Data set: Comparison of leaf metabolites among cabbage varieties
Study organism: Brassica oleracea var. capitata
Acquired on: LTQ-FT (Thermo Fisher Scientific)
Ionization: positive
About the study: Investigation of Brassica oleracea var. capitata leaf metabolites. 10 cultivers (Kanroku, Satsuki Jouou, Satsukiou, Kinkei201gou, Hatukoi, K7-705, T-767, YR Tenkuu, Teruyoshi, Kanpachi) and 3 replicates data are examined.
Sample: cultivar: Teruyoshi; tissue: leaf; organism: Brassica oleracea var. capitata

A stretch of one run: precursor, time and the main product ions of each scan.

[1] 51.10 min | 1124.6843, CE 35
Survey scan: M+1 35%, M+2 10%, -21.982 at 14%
-----
(994.6741 4)
(995.6682 6)
(1038.7390 4)
(1065.6487 54)
(1066.6293 100)
(1095.6169 2)
(1096.5916 4)
(1105.6307 10)
(1106.6536 25)
-----

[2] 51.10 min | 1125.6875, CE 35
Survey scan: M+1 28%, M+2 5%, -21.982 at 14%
-----
(864.6072 3)
(995.5420 8)
(996.7008 6)
(1038.6487 3)
(1039.6238 4)
(1066.6089 100)
(1067.6240 86)
(1096.5874 3)
(1097.7633 4)
(1106.6414 23)
(1107.6389 24)
-----

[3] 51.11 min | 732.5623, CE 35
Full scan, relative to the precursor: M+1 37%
-----
(502.3441 5)
(524.3435 2)
(552.4494 10)
(570.4064 100)
(623.2454 3)
(701.2408 2)
(714.3007 5)
(715.2642 3)
-----

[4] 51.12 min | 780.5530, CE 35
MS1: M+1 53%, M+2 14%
-----
(281.7488 23)
(358.1403 28)
(371.8984 19)
(441.4446 22)
(469.4895 20)
(494.4946 19)
(500.2507 100)
(502.5156 21)
(504.7656 28)
(506.5674 55)
(518.3068 14)
(520.2317 21)
(572.4918 30)
(597.1625 17)
(618.2881 44)
(626.2144 30)
(649.4669 35)
(668.4630 80)
(685.6663 27)
(697.2690 60)
(760.8159 23)
(761.9338 37)
-----

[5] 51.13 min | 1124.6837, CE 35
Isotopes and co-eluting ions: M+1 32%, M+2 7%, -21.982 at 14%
-----
(994.6165 5)
(995.6012 7)
(1037.6738 2)
(1038.6504 4)
(1062.8044 2)
(1065.6251 50)
(1066.6378 100)
(1096.6520 3)
(1105.6416 11)
(1106.6306 27)
-----

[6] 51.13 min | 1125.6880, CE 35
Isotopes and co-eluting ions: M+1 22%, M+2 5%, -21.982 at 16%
-----
(995.6184 8)
(996.6980 6)
(1038.6449 4)
(1039.6501 3)
(1065.9189 11)
(1066.6986 100)
(1067.6445 84)
(1096.6552 4)
(1097.6626 3)
(1106.0613 2)
(1106.6827 23)
(1107.6483 22)
-----

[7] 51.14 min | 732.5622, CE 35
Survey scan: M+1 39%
-----
(320.1822 3)
(454.3861 2)
(552.3139 4)
(570.4086 100)
(611.3068 4)
(612.3565 5)
(622.3179 3)
(714.2484 6)
(715.0244 5)
(723.3235 2)
-----

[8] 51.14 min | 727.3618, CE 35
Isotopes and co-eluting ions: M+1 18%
-----
(415.7366 27)
(448.5257 28)
(477.4606 25)
(484.3636 26)
(485.1805 36)
(499.2039 37)
(507.6143 25)
(524.4073 69)
(562.4310 32)
(574.6354 45)
(610.2515 57)
(614.3465 59)
(615.3961 42)
(633.6564 35)
(635.8822 28)
(643.1522 24)
(667.4532 28)
(670.5319 68)
(681.8054 83)
(694.8021 31)
(708.8922 100)
(721.6821 67)
-----

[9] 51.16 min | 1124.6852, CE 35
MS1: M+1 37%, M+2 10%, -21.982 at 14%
-----
(863.4927 3)
(994.6029 7)
(995.6072 6)
(1037.7010 4)
(1038.7554 4)
(1065.6462 100)
(1066.6508 96)
(1095.5381 3)
(1096.5852 3)
(1105.6552 22)
(1106.6467 22)
-----

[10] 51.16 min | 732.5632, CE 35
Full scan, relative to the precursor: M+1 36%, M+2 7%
-----
(534.2549 4)
(552.0891 4)
(552.7001 8)
(569.8829 16)
(570.4913 100)
(612.3497 2)
(622.1996 3)
(658.2032 3)
-----

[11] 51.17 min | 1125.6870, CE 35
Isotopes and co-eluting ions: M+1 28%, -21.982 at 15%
-----
(995.6276 5)
(996.6614 7)
(1039.7498 3)
(1066.6025 64)
(1067.6309 100)
(1096.6906 3)
(1097.6218 4)
(1106.6814 14)
(1107.6820 24)
-----

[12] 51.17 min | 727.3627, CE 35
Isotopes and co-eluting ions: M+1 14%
-----
(257.2976 10)
(367.3814 21)
(453.4812 25)
(459.0800 13)
(471.1015 18)
(473.4214 22)
(476.4471 15)
(503.5172 19)
(527.6120 8)
(553.6660 12)
(585.6439 18)
(614.6152 19)
(615.3627 11)
(639.3574 10)
(655.5722 14)
(657.5273 16)
(664.1281 10)
(680.8051 23)
(681.8214 100)
(690.6777 17)
(708.3545 46)
(709.5103 32)
-----

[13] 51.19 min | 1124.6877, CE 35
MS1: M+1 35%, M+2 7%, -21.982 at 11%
-----
(864.5006 2)
(899.4933 2)
(994.5065 5)
(995.6572 7)
(1038.7178 4)
(1065.7246 61)
(1066.6394 100)
(1095.5647 2)
(1096.6606 5)
(1105.6615 11)
(1106.5964 27)
-----

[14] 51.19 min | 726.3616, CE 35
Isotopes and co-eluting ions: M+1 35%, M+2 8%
-----
(222.9611 12)
(275.2642 15)
(402.3466 14)
(404.3684 21)
(474.6705 12)
(485.3709 10)
(497.2889 13)
(499.2986 13)
(571.3376 10)
(608.3926 29)
(609.4280 45)
(613.0359 100)
(613.7062 67)
(614.6790 23)
(626.2631 16)
(627.6999 12)
(628.5544 11)
(634.3870 13)
(690.3244 20)
(694.3014 12)
(707.5227 61)
(710.6354 22)
-----

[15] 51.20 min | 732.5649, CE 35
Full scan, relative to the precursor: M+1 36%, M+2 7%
-----
(552.4233 9)
(570.3718 100)
(714.3909 2)
(715.1678 2)
-----

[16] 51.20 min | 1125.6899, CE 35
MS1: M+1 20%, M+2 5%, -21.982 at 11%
-----
(864.5441 2)
(995.1134 3)
(995.7649 5)
(996.6237 8)
(1038.7791 5)
(1039.6578 4)
(1066.0682 15)
(1066.7180 87)
(1067.6484 100)
(1096.7239 4)
(1097.7749 4)
(1106.6376 23)
(1107.6538 28)
-----

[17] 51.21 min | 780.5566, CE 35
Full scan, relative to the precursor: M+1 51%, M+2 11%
-----
(251.0804 14)
(283.1738 14)
(500.2608 95)
(502.3633 100)
(520.2332 27)
(525.5011 18)
(551.1524 13)
(558.6500 12)
(572.6562 62)
(609.6440 37)
(643.2473 17)
(663.3281 24)
(667.8788 33)
(668.6705 20)
(697.5208 24)
(721.3462 34)
(734.0707 16)
(743.4996 16)
(747.4670 15)
(750.3366 24)
(762.0543 29)
(763.3791 22)
-----

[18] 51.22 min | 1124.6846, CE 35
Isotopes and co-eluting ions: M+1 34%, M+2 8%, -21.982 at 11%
-----
(899.6633 2)
(994.7173 4)
(995.5884 8)
(1038.6698 4)
(1065.7441 47)
(1066.6511 100)
(1096.5992 4)
(1105.7932 10)
(1106.6594 25)
-----

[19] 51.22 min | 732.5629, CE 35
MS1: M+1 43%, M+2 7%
-----
(552.5407 12)
(570.4188 100)
(593.5281 2)
(714.2595 4)
-----

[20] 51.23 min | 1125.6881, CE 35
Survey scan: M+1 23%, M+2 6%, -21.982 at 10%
-----
(995.6449 5)
(996.6694 7)
(1038.6276 2)
(1039.6429 3)
(1065.9476 9)
(1066.6597 69)
(1067.6061 100)
(1096.6486 3)
(1097.7188 3)
(1106.6392 16)
(1107.6316 28)
-----

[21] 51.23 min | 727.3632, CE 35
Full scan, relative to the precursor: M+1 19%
-----
(281.1371 8)
(376.0455 14)
(403.0934 9)
(425.1946 22)
(433.7267 9)
(501.4032 9)
(507.0811 10)
(512.2308 12)
(527.5959 8)
(564.1375 12)
(576.4785 10)
(597.2971 10)
(612.2963 9)
(614.3798 36)
(615.3828 35)
(628.5792 26)
(641.4697 12)
(670.7421 14)
(681.7194 100)
(695.6047 7)
(708.3541 18)
(709.5330 15)
-----

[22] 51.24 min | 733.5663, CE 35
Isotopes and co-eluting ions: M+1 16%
-----
(450.3396 2)
(453.3272 4)
(469.1498 2)
(487.2648 2)
(521.3498 3)
(549.3593 3)
(552.5497 3)
(553.3345 21)
(570.5721 33)
(571.4435 100)
(579.8159 6)
(585.8712 3)
(612.2490 14)
(613.3868 5)
(622.3333 4)
(626.4006 2)
(647.4932 2)
(653.2153 4)
(654.4091 2)
(679.7305 4)
(715.5278 5)
(716.1285 3)
-----

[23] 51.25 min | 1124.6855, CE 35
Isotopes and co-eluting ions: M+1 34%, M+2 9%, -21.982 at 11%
-----
(863.4928 3)
(898.4996 2)
(994.6102 7)
(995.5731 6)
(1037.6680 4)
(1038.6733 3)
(1065.6963 100)
(1066.6388 87)
(1095.6403 3)
(1096.6284 4)
(1105.6409 22)
(1106.6903 22)
-----

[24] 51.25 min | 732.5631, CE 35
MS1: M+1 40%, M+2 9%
-----
(552.4714 10)
(570.3311 100)
(714.3276 3)
-----

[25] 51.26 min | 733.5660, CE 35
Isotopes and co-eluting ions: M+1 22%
-----
(451.0850 3)
(553.3519 15)
(570.5549 39)
(571.4083 100)
(612.5221 3)
(621.5234 4)
(622.1905 5)
(653.2313 4)
(686.4069 3)
(697.6786 3)
(715.5401 4)
-----

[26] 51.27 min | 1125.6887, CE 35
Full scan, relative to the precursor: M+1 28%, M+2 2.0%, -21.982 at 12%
-----
(995.6118 6)
(996.5923 5)
(1038.6042 3)
(1039.6042 3)
(1066.6105 100)
(1067.6305 69)
(1096.6975 3)
(1097.6655 3)
(1106.6262 22)
(1107.6785 19)
-----

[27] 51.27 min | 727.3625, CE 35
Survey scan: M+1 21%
-----
(299.1740 27)
(451.2160 27)
(453.1241 28)
(455.1288 15)
(457.4023 16)
(463.1933 20)
(495.2377 52)
(502.5886 22)
(525.0848 35)
(559.4546 25)
(587.2584 35)
(594.4761 15)
(597.9615 23)
(609.2300 57)
(610.2182 24)
(612.3461 32)
(614.6605 100)
(629.3887 41)
(645.4041 56)
(681.3696 60)
(704.9699 26)
(709.4678 61)
-----

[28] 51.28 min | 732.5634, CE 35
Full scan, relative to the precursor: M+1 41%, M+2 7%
-----
(552.3793 9)
(570.3491 100)
-----

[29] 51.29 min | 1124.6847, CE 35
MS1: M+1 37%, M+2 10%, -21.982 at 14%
-----
(864.6003 2)
(994.5706 5)
(995.5793 7)
(1038.7263 4)
(1065.6367 58)
(1066.6228 100)
(1095.5807 2)
(1096.6368 4)
(1105.7864 18)
(1106.6826 23)
-----

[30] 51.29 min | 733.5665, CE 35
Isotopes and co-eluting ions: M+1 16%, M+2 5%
-----
(229.1341 3)
(309.9255 2)
(419.3170 2)
(479.3801 3)
(493.4265 4)
(521.0400 3)
(542.8029 3)
(552.6307 2)
(553.4629 17)
(571.2509 100)
(592.9791 4)
(606.3839 4)
(612.1385 8)
(621.4396 12)
(623.1359 6)
(637.1782 3)
(653.4340 3)
(687.4980 7)
(699.2098 2)
(702.2273 2)
(715.5097 12)
(717.3260 2)
-----

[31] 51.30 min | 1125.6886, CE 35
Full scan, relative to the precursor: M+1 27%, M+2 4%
-----
(864.6025 2)
(865.5787 2)
(995.5952 7)
(996.5630 7)
(1038.5957 3)
(1039.6178 4)
(1063.7570 2)
(1066.0608 19)
(1066.7834 100)
(1067.6702 84)
(1096.5588 4)
(1097.6973 4)
(1106.5555 20)
(1107.6368 27)
-----

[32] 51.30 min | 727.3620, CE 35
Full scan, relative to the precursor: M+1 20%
-----
(281.1061 13)
(341.2175 12)
(375.1359 18)
(413.1721 17)
(461.1142 10)
(471.3839 13)
(487.4838 9)
(495.4069 10)
(525.5240 21)
(526.6066 11)
(543.3537 16)
(596.9446 9)
(597.5591 9)
(601.2307 19)
(613.8605 11)
(614.7241 27)
(615.6131 18)
(628.4264 16)
(681.5594 100)
(683.8248 11)
(694.9080 15)
(709.8618 46)
-----

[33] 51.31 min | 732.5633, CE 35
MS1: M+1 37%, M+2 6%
-----
(552.4968 10)
(570.3622 100)
(714.5005 4)
-----

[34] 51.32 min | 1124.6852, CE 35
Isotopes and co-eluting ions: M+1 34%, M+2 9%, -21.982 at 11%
-----
(863.5143 2)
(898.6385 2)
(994.6104 7)
(995.6208 7)
(1037.6505 3)
(1038.6874 4)
(1065.6705 89)
(1066.6411 100)
(1095.5979 3)
(1096.6885 4)
(1105.6534 22)
(1106.6404 27)
-----

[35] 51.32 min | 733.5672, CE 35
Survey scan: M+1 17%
-----
(292.2114 3)
(329.1357 2)
(421.4211 2)
(477.4028 3)
(503.3564 3)
(507.4894 3)
(521.2661 3)
(548.1432 3)
(552.4683 5)
(553.4120 13)
(570.7494 29)
(571.5161 100)
(592.1306 3)
(603.2156 3)
(611.9955 5)
(621.2788 5)
(653.1366 4)
(689.1994 2)
(705.2301 2)
(715.4392 3)
-----

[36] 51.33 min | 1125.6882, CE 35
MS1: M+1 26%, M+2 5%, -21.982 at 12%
-----
(995.5416 8)
(996.6080 7)
(1038.7151 4)
(1039.6604 3)
(1066.0557 18)
(1066.7885 100)
(1067.6821 96)
(1097.6338 4)
(1106.6680 22)
(1107.6934 30)
-----

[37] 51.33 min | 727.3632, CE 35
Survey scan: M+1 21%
-----
(339.3145 12)
(367.1250 18)
(368.1833 21)
(441.4928 26)
(469.7380 15)
(500.1383 28)
(519.5330 14)
(528.5941 12)
(541.5661 20)
(559.4106 16)
(601.1775 12)
(614.3867 86)
(615.1829 14)
(629.2567 14)
(641.4118 41)
(681.5707 54)
(684.9045 10)
(686.6645 16)
(697.0544 10)
(708.8582 100)
(709.6888 12)
(711.9041 13)
-----

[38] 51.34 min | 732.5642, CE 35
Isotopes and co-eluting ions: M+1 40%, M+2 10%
-----
(552.4006 9)
(570.3359 100)
-----

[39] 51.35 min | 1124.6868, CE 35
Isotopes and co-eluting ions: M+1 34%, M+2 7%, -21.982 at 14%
-----
(863.5109 3)
(864.5229 2)
(994.5597 6)
(995.6097 8)
(1037.5564 2)
(1038.7039 4)
(1065.6121 79)
(1066.6235 100)
(1095.5961 3)
(1096.7653 3)
(1105.6509 16)
(1106.6390 25)
-----

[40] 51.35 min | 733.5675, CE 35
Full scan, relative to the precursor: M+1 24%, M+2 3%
-----
(445.4609 3)
(494.4998 3)
(521.4296 4)
(536.2170 2)
(552.5432 4)
(553.2460 2)
(570.3923 11)
(571.4207 100)
(612.1673 3)
(622.2612 5)
(715.4066 8)
(716.1109 4)
-----

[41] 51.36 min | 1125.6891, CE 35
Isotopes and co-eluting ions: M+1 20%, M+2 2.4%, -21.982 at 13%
-----
(864.5747 2)
(995.4805 10)
(996.6642 5)
(1038.7303 4)
(1039.7361 3)
(1065.7935 10)
(1066.6101 100)
(1067.6377 85)
(1096.6206 4)
(1097.6821 3)
(1106.6316 26)
(1107.6490 24)
-----

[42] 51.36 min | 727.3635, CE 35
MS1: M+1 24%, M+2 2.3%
-----
(327.3926 17)
(351.2585 9)
(383.3183 9)
(403.3617 16)
(419.2177 11)
(529.6665 16)
(531.3283 29)
(558.4090 10)
(585.5521 10)
(596.7451 9)
(601.8788 23)
(613.3634 20)
(614.5861 18)
(615.3022 17)
(640.6970 16)
(670.8570 8)
(671.5137 8)
(681.2861 100)
(691.5405 20)
(699.6854 15)
(708.7567 37)
(710.8591 13)
-----

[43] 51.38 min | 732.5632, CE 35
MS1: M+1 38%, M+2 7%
-----
(552.4999 8)
(570.3376 100)
(714.3831 3)
-----

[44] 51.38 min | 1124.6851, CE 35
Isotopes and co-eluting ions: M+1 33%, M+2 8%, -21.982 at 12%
-----
(994.6040 5)
(995.6067 7)
(1037.6814 2)
(1038.6436 3)
(1065.6526 51)
(1066.6306 100)
(1096.6531 4)
(1105.6343 12)
(1106.6174 26)
-----

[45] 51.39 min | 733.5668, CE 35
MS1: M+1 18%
-----
(269.1272 3)
(298.7312 3)
(407.3074 4)
(459.2706 3)
(472.5602 2)
(508.7087 2)
(521.4000 7)
(522.7313 2)
(535.6385 4)
(553.0666 6)
(570.7686 19)
(571.4539 100)
(594.5501 4)
(601.3887 3)
(679.2653 4)
(705.4264 6)
(715.5065 5)
(716.3901 3)
-----

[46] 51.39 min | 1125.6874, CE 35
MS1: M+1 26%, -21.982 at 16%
-----
(864.5421 3)
(899.6328 2)
(995.6135 7)
(996.7283 5)
(1038.8298 4)
(1039.8015 3)
(1065.9751 18)
(1066.6812 100)
(1067.6545 83)
(1096.5525 4)
(1097.7146 3)
(1106.6113 26)
(1107.7278 21)
-----

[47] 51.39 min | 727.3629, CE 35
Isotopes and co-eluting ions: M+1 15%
-----
(261.2549 19)
(383.0543 25)
(406.1628 92)
(419.4316 76)
(444.3669 17)
(445.1650 20)
(462.8596 27)
(471.2744 27)
(515.6705 41)
(529.1661 36)
(541.4013 31)
(591.4696 35)
(610.3708 24)
(614.3683 27)
(615.4989 70)
(637.5382 100)
(638.6503 17)
(640.5252 64)
(651.7897 44)
(670.2487 48)
(681.9019 29)
(709.2382 61)
-----

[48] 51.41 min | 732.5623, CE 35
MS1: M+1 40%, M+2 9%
-----
(552.4182 9)
(570.3753 100)
(714.5507 3)
-----

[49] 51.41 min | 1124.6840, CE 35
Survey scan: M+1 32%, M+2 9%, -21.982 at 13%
-----
(864.5903 2)
(994.5476 4)
(995.6328 7)
(1038.7141 4)
(1065.6099 50)
(1066.6198 100)
(1067.5580 3)
(1096.7574 4)
(1105.7224 11)
(1106.6521 26)
-----

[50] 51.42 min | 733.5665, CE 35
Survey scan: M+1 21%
-----
(343.3248 3)
(535.7722 3)
(552.8027 4)
(553.6071 14)
(566.7488 5)
(570.0655 8)
(571.3210 100)
(571.9410 2)
(594.3958 5)
(611.8120 4)
(612.4220 2)
(621.4750 3)
(622.3057 2)
(715.6310 7)
-----

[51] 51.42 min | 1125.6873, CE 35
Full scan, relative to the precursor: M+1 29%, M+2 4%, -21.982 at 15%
-----
(864.5088 2)
(899.5828 2)
(995.5238 7)
(996.6051 8)
(1038.7734 4)
(1039.7562 4)
(1066.5834 91)
(1067.6228 100)
(1068.7628 2)
(1096.5995 2)
(1097.6840 4)
(1106.6229 19)
(1107.6287 27)
-----

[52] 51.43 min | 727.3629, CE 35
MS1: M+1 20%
-----
(321.1177 11)
(373.2712 10)
(457.6734 10)
(497.4248 14)
(504.4282 16)
(527.5613 8)
(538.6299 10)
(551.3123 13)
(591.5594 12)
(599.3983 17)
(614.4738 100)
(628.4233 9)
(629.6662 13)
(636.8428 13)
(642.4869 17)
(660.0141 19)
(677.6940 13)
(681.3557 28)
(688.9133 15)
(699.8627 13)
(708.5782 64)
(712.1070 9)
-----

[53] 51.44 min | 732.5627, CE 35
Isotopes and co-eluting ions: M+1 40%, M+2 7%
-----
(552.6048 9)
(570.3570 100)
(714.4705 3)
-----

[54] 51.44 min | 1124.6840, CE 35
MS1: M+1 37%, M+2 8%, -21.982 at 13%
-----
(863.4790 2)
(864.5532 2)
(898.5122 2)
(994.5798 9)
(995.6184 8)
(1037.6948 4)
(1038.6404 4)
(1065.6655 97)
(1066.6411 100)
(1095.5818 4)
(1096.5911 5)
(1105.6709 21)
(1106.7209 28)
-----

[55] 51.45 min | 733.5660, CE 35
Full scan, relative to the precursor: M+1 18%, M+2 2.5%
-----
(299.3720 7)
(397.2733 8)
(453.3134 6)
(492.4041 4)
(497.4413 4)
(505.7849 4)
(518.1443 7)
(522.1299 4)
(547.0724 4)
(552.5662 18)
(553.4477 19)
(570.8630 97)
(571.5781 100)
(606.4772 4)
(612.3859 10)
(621.7726 4)
(629.4517 7)
(631.4233 8)
(653.3259 11)
(663.6065 6)
(715.2402 14)
(716.1574 19)
-----

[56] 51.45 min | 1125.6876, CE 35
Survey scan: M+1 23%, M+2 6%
-----
(995.6877 4)
(996.6042 5)
(1038.5526 2)
(1039.6669 4)
(1066.5454 67)
(1067.6174 100)
(1097.6058 4)
(1106.5764 15)
(1107.6259 28)
-----

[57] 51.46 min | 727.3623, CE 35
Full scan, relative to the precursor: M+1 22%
-----
(397.1859 11)
(419.2708 15)
(429.1954 18)
(435.3403 21)
(450.7209 14)
(470.5367 14)
(471.4428 12)
(531.5059 11)
(559.2776 22)
(562.4025 10)
(612.0850 26)
(615.2507 19)
(623.1703 10)
(634.3458 43)
(641.4434 41)
(656.9039 28)
(662.7809 33)
(664.8298 12)
(668.2717 13)
(681.4958 100)
(698.4783 13)
(709.3922 15)
-----

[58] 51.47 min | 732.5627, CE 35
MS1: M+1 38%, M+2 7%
-----
(552.5030 10)
(570.3873 100)
-----

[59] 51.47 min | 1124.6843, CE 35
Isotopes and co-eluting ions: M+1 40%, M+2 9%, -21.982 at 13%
-----
(994.5365 8)
(995.6459 8)
(1037.6720 4)
(1038.7157 4)
(1065.6404 96)
(1066.6395 100)
(1095.5759 3)
(1096.5483 4)
(1105.6404 22)
(1106.6930 25)
-----

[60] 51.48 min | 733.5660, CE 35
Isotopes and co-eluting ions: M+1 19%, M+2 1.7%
-----
(453.2186 3)
(521.4309 3)
(525.6500 2)
(552.6573 4)
(553.6014 7)
(571.2568 100)
(572.0318 3)
(585.7707 6)
(591.5555 2)
(597.2319 2)
(612.3613 7)
(622.1022 5)
(623.5622 5)
(625.2169 2)
(660.4478 3)
(715.3514 7)
(716.2259 7)
-----

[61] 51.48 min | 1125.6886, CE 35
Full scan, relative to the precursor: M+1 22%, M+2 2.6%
-----
(865.4524 2)
(995.6340 6)
(996.6101 7)
(1038.5603 3)
(1039.5453 4)
(1066.6018 81)
(1067.6366 100)
(1096.6595 3)
(1097.6692 4)
(1106.6199 18)
(1107.6538 25)
-----

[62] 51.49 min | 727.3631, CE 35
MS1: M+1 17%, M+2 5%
-----
(299.2501 48)
(401.1313 50)
(416.4950 24)
(471.1663 37)
(474.3372 32)
(512.8595 55)
(515.2513 91)
(533.4101 23)
(556.6376 38)
(597.0752 100)
(600.3239 28)
(601.7325 34)
(614.4376 42)
(629.5681 71)
(641.5112 41)
(658.6166 31)
(681.2461 71)
(690.8286 25)
(695.2817 61)
(702.3083 31)
(708.6047 63)
(709.3506 63)
-----

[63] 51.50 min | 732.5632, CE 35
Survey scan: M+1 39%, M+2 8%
-----
(552.5244 10)
(569.8791 11)
(570.4991 100)
(714.4529 2)
-----
